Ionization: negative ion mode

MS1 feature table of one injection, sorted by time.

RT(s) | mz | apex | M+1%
74 | 210.089 | 1.5e1 | -
74 | 288.062 | 1.3e1 | -
74 | 281.086 | 1.0e1 | -
74 | 103.921 | 7.1e0 | -
75 | 577.920 | 8.1e0 | -
76 | 815.974 | 9.1e0 | -
77 | 703.062 | 3.7e1 | -
77 | 546.856 | 2.0e1 | -
77 | 330.983 | 6.1e0 | -
77 | 345.816 | 5.1e0 | -
77 | 495.937 | 3.8e1 | -
77 | 209.895 | 7.1e0 | -
78 | 247.844 | 2.1e1 | -
78 | 540.904 | 1.9e1 | -
78 | 594.905 | 1.0e1 | -
78 | 513.918 | 7.1e0 | -
78 | 248.851 | 3.5e1 | -
78 | 152.898 | 2.1e1 | -
79 | 163.062 | 2.4e1 | -
79 | 803.027 | 1.4e1 | -
79 | 119.033 | 8.1e0 | -
79 | 346.051 | 5.4e1 | -
79 | 1002.204 | 2.6e1 | -
79 | 890.937 | 2.6e1 | -
79 | 782.047 | 1.7e1 | -
79 | 101.024 | 1.4e1 | -
80 | 670.955 | 2.0e1 | -
80 | 183.013 | 1.7e1 | -
80 | 128.039 | 1.2e1 | -
80 | 856.955 | 7.1e0 | -
80 | 268.900 | 1.9e1 | -
80 | 168.892 | 1.6e1 | -
80 | 1175.011 | 9.4e0 | -
80 | 417.938 | 6.1e0 | -
81 | 477.972 | 1.9e1 | -
81 | 479.948 | 1.7e1 | -
81 | 892.942 | 1.6e1 | -
81 | 363.034 | 1.3e1 | -
81 | 162.892 | 6.1e0 | -
81 | 632.977 | 2.4e1 | -
